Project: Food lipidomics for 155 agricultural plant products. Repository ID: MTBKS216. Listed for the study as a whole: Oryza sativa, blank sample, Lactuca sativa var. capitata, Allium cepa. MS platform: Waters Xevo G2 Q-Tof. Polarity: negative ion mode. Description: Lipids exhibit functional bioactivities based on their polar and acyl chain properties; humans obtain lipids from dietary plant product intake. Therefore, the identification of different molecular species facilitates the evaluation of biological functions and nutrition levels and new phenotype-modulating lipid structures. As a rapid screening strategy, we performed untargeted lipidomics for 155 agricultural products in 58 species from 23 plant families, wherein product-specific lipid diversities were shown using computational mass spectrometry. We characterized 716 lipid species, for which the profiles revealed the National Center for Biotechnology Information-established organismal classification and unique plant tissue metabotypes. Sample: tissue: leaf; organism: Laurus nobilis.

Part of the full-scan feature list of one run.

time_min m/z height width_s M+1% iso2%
10.77 146.968 4.6e2 1 - -
10.77 134.895 2.2e2 1 - -
10.78 156.899 5.2e2 2 - -
10.78 318.720 3.0e2 1 - -
10.78 695.453 2.8e2 2 - -
10.78 693.465 2.4e2 2 - -
10.78 219.848 4.1e2 3 - -
10.78 109.038 7.9e2 4 - -
10.78 123.058 2.2e2 3 - -
10.79 115.007 3.4e2 3 - -
10.79 139.054 2.9e2 2 - -
10.79 673.469 2.5e2 2 - -
10.80 320.713 3.5e2 1 - -
10.80 300.209 2.4e2 5 - -
10.80 199.804 4.6e2 5 - -
10.80 106.041 4.6e2 2 - -
10.80 146.965 3.2e2 6 - -
10.80 672.466 2.9e2 2 - -
10.80 142.882 2.8e2 4 - -
10.81 182.837 3.1e2 1 - -
10.81 127.050 3.0e2 1 - -
10.81 134.034 2.2e2 4 - -
10.82 187.944 2.9e2 9 - -
10.83 148.050 2.5e2 2 - -
10.83 670.464 2.2e2 2 - -
10.83 138.036 2.4e2 1 - -
10.83 324.717 2.3e2 2 - -
10.84 671.472 8.2e2 3 - -
10.84 144.882 4.4e2 2 - -
10.84 693.463 3.2e2 2 - -
10.85 160.894 1.9e2 3 - -
10.85 109.044 7.9e2 2 - -
10.86 299.200 8.2e2 4 - -
10.86 159.977 5.2e2 3 - -
10.86 221.848 4.9e2 1 - -
10.86 344.184 2.2e2 2 - -
10.87 672.473 4.0e2 2 - -
10.87 697.490 2.8e2 3 - -
10.87 134.035 2.7e2 3 - -
10.88 695.459 2.8e2 4 - -
10.88 146.877 4.1e2 1 - -
10.88 146.968 3.4e2 3 - -
10.88 163.055 3.6e2 2 - -
10.88 673.481 3.1e2 5 - -
10.88 106.041 2.2e2 3 - -
10.89 324.710 2.4e2 3 - -
10.90 107.025 2.6e2 2 - -
10.90 101.935 2.5e2 1 - -
10.90 191.025 2.2e2 2 - -
10.90 430.638 2.1e2 2 - -
10.91 169.879 2.5e2 2 - -
10.91 221.842 2.1e2 5 - -
10.92 134.040 3.5e2 2 - -
10.92 139.008 3.2e2 3 - -
10.92 133.041 2.3e2 4 - -
10.92 695.470 4.7e2 6 - -
10.92 123.057 2.9e2 3 - -
10.93 195.811 5.5e2 3 - -
10.93 111.011 3.5e2 2 - -
10.93 121.040 2.1e2 4 - -
10.94 142.884 5.6e2 2 - -
10.94 162.843 3.5e2 2 - -
10.94 219.849 3.4e2 3 - -
10.94 148.051 2.4e2 2 - -
10.94 127.050 1.9e2 3 - -
10.94 162.892 2.1e2 3 - -
10.95 146.970 4.8e2 2 - -
10.95 160.053 2.0e2 1 - -
10.95 224.905 1.9e2 4 - -
10.96 671.460 7.6e2 3 - -
10.96 300.204 3.3e2 3 - -
10.96 138.022 2.5e2 2 - -
10.97 320.719 6.4e2 5 - -
10.97 672.477 3.4e2 2 - -
10.97 670.454 3.0e2 4 - -
10.97 231.934 2.1e2 1 - -
10.97 130.040 3.1e2 1 - -
10.97 187.937 3.3e2 2 - -
10.98 221.845 3.6e2 2 - -
10.98 136.050 2.3e2 4 - -
10.99 133.011 2.3e2 2 - -
10.99 191.020 2.2e2 3 - -
10.99 219.846 3.7e2 1 - -
11.01 669.453 7.0e2 7 - -
11.01 734.464 2.6e2 1 - -
11.01 146.966 4.5e2 5 - -
11.01 221.841 3.0e2 2 - -
11.01 300.201 2.8e2 4 - -
11.01 139.003 2.0e2 2 - -
11.02 671.471 6.1e2 4 - -
11.02 159.976 2.0e2 2 - -
11.02 142.886 5.9e2 2 - -
11.02 693.448 2.7e2 2 - -
11.02 322.713 4.7e2 1 - -
11.03 938.527 2.6e2 2 - -
11.04 134.041 2.7e2 2 - -
11.04 1229.023 1.9e2 2 - -
11.05 672.482 3.6e2 2 - -
11.05 322.712 6.8e2 1 - -
11.05 673.478 3.1e2 2 - -
11.05 1230.034 2.2e2 1 - -
11.05 133.016 2.0e2 4 - -
11.05 142.881 3.8e2 3 - -
11.06 109.043 7.0e2 2 - -
11.06 106.049 2.2e2 2 - -
11.07 201.959 3.4e2 2 - -
11.07 319.230 3.2e2 3 - -
11.08 139.007 5.1e2 2 - -
11.08 673.490 3.1e2 3 - -
11.08 263.894 2.0e2 3 - -
11.09 257.818 2.3e2 2 - -
11.09 671.462 7.7e2 10 - -
11.09 162.899 4.2e2 2 - -
11.09 121.041 2.9e2 2 - -
11.09 123.056 2.4e2 1 - -
11.09 124.055 2.4e2 1 - -
11.10 136.054 2.6e2 4 - -
11.10 320.715 6.5e2 1 - -
11.10 187.940 5.4e2 2 - -
11.10 106.041 2.7e2 4 - -
11.10 137.030 2.5e2 1 - -
11.10 142.882 3.4e2 1 - -
11.10 199.805 2.8e2 2 - -
11.10 133.013 2.0e2 2 - -
11.11 109.047 2.6e2 2 - -
11.12 693.449 4.5e2 4 - -
11.12 122.033 2.5e2 2 - -
11.12 694.444 3.3e2 2 - -
11.12 696.472 1.9e2 3 - -
11.12 197.807 6.1e2 5 - -
11.13 300.207 3.0e2 3 - -
11.13 670.460 2.6e2 2 - -
11.13 673.476 4.4e2 1 - -
11.14 109.041 8.1e2 8 - -
11.14 221.844 3.2e2 3 - -
11.14 672.480 3.0e2 2 - -
11.14 428.629 2.1e2 3 - -
11.14 162.841 2.2e2 3 - -
11.15 158.974 7.3e2 4 - -
11.15 199.801 4.2e2 2 - -
11.15 195.810 5.4e2 4 - -
11.15 146.966 4.5e2 5 - -
11.15 199.805 2.3e2 4 - -
11.15 148.053 2.2e2 2 - -
11.16 669.459 5.2e2 3 - -
11.16 320.713 3.9e2 2 - -
11.16 694.453 2.4e2 1 - -
11.16 319.227 1.9e2 2 - -
11.17 187.941 3.7e2 2 - -
11.17 318.721 2.6e2 3 - -
11.17 257.822 1.9e2 2 - -
11.18 191.017 2.2e2 1 - -
11.18 136.054 2.0e2 4 - -
11.19 119.944 3.1e2 2 - -
11.20 672.468 3.0e2 4 - -
11.20 150.909 3.8e2 2 - -
11.20 187.945 2.6e2 3 - -
11.20 430.633 2.2e2 3 - -
11.20 121.044 2.4e2 2 - -
11.21 669.448 6.8e2 5 - -
11.21 322.720 2.9e2 3 - -
11.21 101.934 2.8e2 3 - -
11.22 673.479 3.9e2 2 - -
11.22 319.229 2.6e2 2 - -
11.22 699.498 2.0e2 3 - -
11.22 695.467 2.5e2 2 - -
11.23 187.941 2.2e2 2 - -
11.23 123.058 2.1e2 3 - -
11.23 324.712 2.1e2 3 - -
11.23 671.472 7.2e2 3 33 -
11.23 130.039 3.0e2 3 - -
11.23 139.009 2.0e2 4 - -
11.24 299.201 8.6e2 2 - -
11.24 300.204 3.5e2 3 - -
11.25 221.838 4.6e2 1 - -
11.25 146.964 4.0e2 3 - -
11.25 160.892 2.2e2 3 - -
11.25 123.053 4.5e2 2 - -
11.25 219.849 5.5e2 1 - -
11.25 107.022 2.9e2 2 - -
11.25 937.537 2.9e2 2 63 -
11.26 150.064 2.4e2 3 - -
11.26 670.449 3.0e2 4 - -
11.26 148.050 2.7e2 5 - -
11.27 146.968 3.5e2 3 - -
11.28 133.014 4.0e2 1 - -
11.28 257.823 1.9e2 5 - -
11.29 195.816 7.5e2 3 - -
11.29 219.843 6.8e2 3 - -
11.29 197.807 6.6e2 7 - -
11.29 255.826 2.5e2 2 - -
11.29 320.716 4.4e2 2 - -
11.29 257.815 2.6e2 2 - -
11.30 138.018 6.7e2 2 - -
11.30 695.466 3.5e2 3 - -
11.30 670.456 3.1e2 2 - -
11.31 142.882 4.1e2 4 - -
11.31 673.483 2.9e2 1 - -
11.31 121.045 2.9e2 1 - -
11.31 124.053 2.2e2 1 - -
11.31 324.712 3.4e2 3 - -
11.32 187.939 3.7e2 2 - -
11.32 106.041 1.9e2 3 - -
11.33 937.524 4.6e2 3 - -
11.33 219.847 4.3e2 6 - -
11.33 221.842 3.8e2 2 - -
11.33 199.803 3.6e2 2 - -
11.33 672.482 2.6e2 2 - -
11.33 231.934 2.2e2 3 - -
11.33 130.045 2.1e2 3 - -
11.34 109.043 8.5e2 4 - -
11.34 146.963 4.3e2 2 - -
11.34 344.186 2.4e2 5 - -
11.34 671.461 6.7e2 2 - -
11.34 195.811 6.5e2 8 - -
11.34 320.715 5.1e2 4 - -
11.34 324.714 3.1e2 2 - -
11.35 201.956 5.9e2 2 - -
11.35 199.807 3.4e2 3 - -
11.36 169.875 2.6e2 4 - -
11.36 257.819 2.1e2 1 - -
11.37 669.454 6.1e2 8 - -
11.37 134.037 3.9e2 2 - -
11.37 133.012 2.2e2 3 - -
11.37 674.489 2.4e2 2 - -
11.38 221.850 2.5e2 2 - -
11.38 187.942 2.4e2 2 - -
11.38 669.444 5.9e2 3 - -
11.38 318.721 2.2e2 4 - -
11.39 485.283 4.7e2 4 - -
11.39 106.037 3.7e2 2 - -
11.40 130.039 3.6e2 1 - -
11.40 101.932 2.9e2 2 - -
11.40 106.042 2.0e2 3 - -
11.40 157.933 2.9e2 2 - -
11.40 697.494 4.6e2 2 - -
11.40 191.020 2.7e2 3 - -
11.41 201.959 3.1e2 2 - -
11.42 322.715 3.8e2 2 - -
11.42 693.453 2.7e2 3 - -
11.42 319.232 1.9e2 2 - -
11.42 195.810 4.8e2 1 - -
11.42 255.828 2.2e2 1 - -
11.42 219.844 6.6e2 2 - -
11.42 673.494 4.5e2 3 - -
11.42 695.469 3.4e2 3 - -
11.42 672.472 3.0e2 4 - -
11.42 159.976 2.4e2 4 - -
11.43 187.937 4.5e2 2 - -
11.43 150.070 3.6e2 3 - -
11.44 669.446 6.4e2 3 - -
11.44 119.949 3.6e2 1 - -
11.44 221.842 2.5e2 2 - -
11.44 142.883 4.2e2 3 - -
11.45 144.883 5.9e2 11 - -
11.45 197.810 4.3e2 4 - -
11.45 195.813 4.1e2 4 - -
11.45 670.464 2.8e2 2 - -
11.45 693.438 2.1e2 3 - -
11.45 121.037 2.0e2 3 - -
11.45 133.010 3.0e2 3 - -
11.46 195.807 3.0e2 3 - -
11.46 148.054 2.1e2 2 - -
11.47 107.028 2.8e2 2 - -
11.47 344.182 2.7e2 2 - -
11.47 130.039 2.1e2 2 - -
11.47 221.844 3.2e2 2 - -
11.47 124.056 2.3e2 2 - -
11.47 300.205 2.2e2 4 - -
11.47 322.717 4.4e2 4 - -
11.47 430.628 2.9e2 4 - -
11.48 299.194 6.1e2 2 - -
11.48 106.041 2.3e2 1 - -
11.48 109.041 7.8e2 6 - -
11.48 136.055 2.9e2 2 - -
11.48 148.051 2.4e2 3 - -
11.49 142.885 3.5e2 2 - -
11.49 101.933 3.4e2 2 - -
11.49 695.472 2.7e2 4 - -
11.49 485.275 2.2e2 1 - -
11.49 137.036 2.0e2 1 - -
11.50 671.468 8.1e2 6 - -
11.50 318.719 3.5e2 2 - -
11.51 937.521 3.8e2 2 - -
11.51 182.837 3.6e2 2 - -
11.51 139.009 2.7e2 2 - -
11.51 107.023 2.5e2 2 - -
11.52 485.281 3.8e2 2 - -
11.52 693.461 3.5e2 1 - -
11.52 324.716 2.5e2 5 - -
11.52 756.441 2.0e2 4 - -
11.53 142.882 6.0e2 4 - -
11.53 134.038 3.5e2 2 - -
11.53 221.844 3.1e2 2 - -
11.55 670.449 6.1e2 1 - -
11.55 144.880 6.6e2 6 - -
11.55 124.051 6.2e2 2 - -
11.55 162.893 3.6e2 2 - -
11.55 197.807 4.2e2 5 - -
11.56 299.206 7.8e2 3 - -
11.56 672.470 2.2e2 4 - -
11.56 319.233 2.8e2 2 - -
11.56 286.758 2.6e2 2 - -
11.56 937.527 2.6e2 2 - -
11.57 669.453 7.0e2 3 - -
11.57 320.717 5.0e2 7 - -
11.58 670.449 3.5e2 3 - -
11.58 695.471 3.4e2 2 - -
11.58 101.934 3.1e2 3 - -
11.58 756.456 2.5e2 2 - -
11.58 195.813 4.8e2 7 - -
11.58 191.021 2.9e2 2 - -
11.59 110.044 3.2e2 2 - -
11.60 144.884 4.8e2 3 - -
11.60 673.486 3.3e2 2 - -
11.60 134.037 1.9e2 2 - -
11.61 672.471 3.2e2 5 - -
11.61 319.231 2.7e2 4 - -
11.62 197.814 4.4e2 1 - -
11.62 937.536 4.0e2 1 - -
11.62 691.444 3.4e2 2 - -
11.62 120.055 2.8e2 2 - -
11.63 199.803 3.6e2 3 - -
11.63 693.440 5.7e2 2 - -
11.63 320.719 4.5e2 2 - -
11.63 219.844 4.0e2 5 - -
11.63 669.462 3.9e2 2 - -
11.64 671.467 6.3e2 4 - -
11.64 300.207 2.3e2 4 - -
11.65 257.822 3.0e2 3 - -
11.66 100.931 8.3e2 2 - -
11.66 137.035 2.7e2 4 - -
11.66 695.467 5.5e2 3 - -
11.66 201.955 3.5e2 2 - -
11.66 136.053 3.3e2 2 - -
11.66 179.859 2.9e2 2 - -
11.66 191.022 2.5e2 3 - -
11.66 146.879 2.2e2 2 - -
11.67 123.057 4.8e2 1 - -
11.67 322.718 4.0e2 5 - -
11.67 127.052 2.7e2 5 - -
11.68 669.449 5.0e2 7 - -
11.68 150.069 2.3e2 2 - -
11.68 124.053 1.9e2 1 - -
11.68 344.187 2.4e2 2 - -
11.69 937.532 2.5e2 2 - -
11.69 197.807 8.1e2 2 - -
11.70 195.808 6.9e2 2 - -
11.70 672.460 6.9e2 1 - -
11.70 130.041 2.2e2 2 - -
11.70 159.978 3.3e2 3 - -
11.70 324.712 2.2e2 1 - -
11.71 169.882 2.1e2 3 - -
11.71 696.474 2.8e2 2 - -
11.72 144.881 4.7e2 6 - -
11.72 142.881 3.7e2 3 - -
11.72 357.877 2.3e2 1 - -
11.72 139.004 2.2e2 3 - -
11.72 197.814 4.5e2 2 - -
11.72 300.202 2.5e2 3 - -
11.72 162.888 2.5e2 2 - -
11.73 669.475 3.7e2 2 - -
11.73 133.014 3.0e2 2 - -
11.73 697.464 2.2e2 3 - -
11.74 670.451 3.8e2 4 - -
11.74 106.041 3.8e2 5 - -
11.74 377.272 2.2e2 2 - -
11.74 180.860 1.9e2 2 - -
11.74 320.718 4.4e2 2 - -
11.75 150.071 1.9e2 2 - -
11.75 695.456 6.0e2 2 - -
11.75 121.042 5.0e2 2 - -
11.76 159.892 5.0e2 2 - -
11.76 142.882 3.8e2 4 - -
11.76 146.971 4.3e2 1 - -
11.76 485.288 2.2e2 2 - -
11.77 673.489 7.6e2 3 - -
11.77 195.812 6.9e2 2 - -
11.77 243.952 2.1e2 2 - -
11.77 257.817 2.1e2 2 - -
11.77 195.810 3.5e2 2 - -
11.77 697.493 4.0e2 1 - -
11.77 320.725 3.1e2 2 - -
11.78 134.034 2.9e2 2 - -
11.78 694.453 2.0e2 2 - -
11.78 127.055 2.3e2 2 - -
11.78 102.931 2.2e2 2 - -
11.78 430.632 2.2e2 3 - -
11.79 199.807 5.1e2 2 - -
11.79 672.467 3.2e2 3 - -
11.79 691.415 2.8e2 2 - -
11.79 111.008 2.5e2 2 - -
11.79 139.052 2.0e2 2 - -
11.79 110.034 1.9e2 2 - -
11.80 146.969 4.3e2 3 - -
11.80 144.877 4.6e2 1 - -
11.80 255.822 2.8e2 1 - -
11.81 322.720 6.1e2 5 - -
11.81 221.850 4.0e2 3 - -
11.81 107.026 2.6e2 2 - -
